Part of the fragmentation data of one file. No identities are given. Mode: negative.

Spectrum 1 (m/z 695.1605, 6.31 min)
mz <- c(56.0728, 95.9087, 215.9632, 215.9890, 322.0974)
intensity <- c(0.215, 0.179, 0.383, 1.000, 0.223)

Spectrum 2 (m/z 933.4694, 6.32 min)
mz <- c(75.0488, 215.8624, 316.7137, 459.1469, 843.7139)
intensity <- c(0.157, 1.000, 0.174, 0.214, 0.183)

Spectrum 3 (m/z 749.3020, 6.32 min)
mz <- c(58.0678, 111.8757, 387.2758, 454.2861, 504.2557)
intensity <- c(0.877, 0.864, 1.000, 0.830, 0.923)

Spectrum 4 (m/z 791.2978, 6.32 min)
mz <- c(109.0553, 215.8503, 250.0191, 293.8159, 501.7973)
intensity <- c(0.157, 1.000, 0.153, 0.163, 0.156)

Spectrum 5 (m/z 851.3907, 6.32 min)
mz <- c(67.0746, 146.9309, 482.2779, 653.3254)
intensity <- c(0.819, 0.886, 1.000, 0.836)

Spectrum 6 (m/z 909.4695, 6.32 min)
mz <- c(84.0747, 98.9262, 103.1366, 160.2053, 215.9261, 342.1837, 491.2716, 496.2663, 508.4089, 898.2844)
intensity <- c(0.172, 0.157, 0.208, 0.191, 1.000, 0.195, 0.182, 0.192, 0.193, 0.191)

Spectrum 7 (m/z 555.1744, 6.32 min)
mz <- c(59.0135, 71.0136, 97.9315, 99.0077, 99.9255, 100.9328, 111.0086, 113.9260, 114.9338, 115.9204, 116.9282, 130.9436, 185.0087, 207.1018, 259.0963, 284.9324)
intensity <- c(0.157, 0.049, 0.049, 0.030, 0.399, 0.081, 0.035, 0.078, 0.272, 0.925, 1.000, 0.140, 0.031, 0.049, 0.079, 0.074)

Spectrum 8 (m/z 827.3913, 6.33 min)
mz <- c(82.7053, 212.4195, 216.0511, 383.8433)
intensity <- c(0.252, 0.284, 1.000, 0.235)

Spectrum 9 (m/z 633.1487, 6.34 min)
mz <- c(55.0213, 99.9259, 115.9203, 116.9282, 202.9882, 215.9016, 215.9264, 487.4228)
intensity <- c(0.071, 0.157, 0.218, 1.000, 0.083, 0.139, 0.405, 0.089)

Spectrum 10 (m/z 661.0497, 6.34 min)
mz <- c(60.1450, 61.3627, 61.6059, 78.4989, 221.8102, 271.2107, 386.5433)
intensity <- c(0.725, 0.687, 0.624, 0.782, 1.000, 0.816, 0.810)

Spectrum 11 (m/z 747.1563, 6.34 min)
mz <- c(72.0106, 215.8797, 303.8387, 321.6756, 336.0274, 399.2228, 687.9945)
intensity <- c(0.163, 1.000, 0.217, 0.173, 0.168, 0.200, 0.181)

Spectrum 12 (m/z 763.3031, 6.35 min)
mz <- c(104.0908, 152.0265, 187.2300, 215.9238, 238.9831, 284.0694, 566.2050)
intensity <- c(0.165, 0.177, 0.179, 1.000, 0.164, 0.186, 0.192)
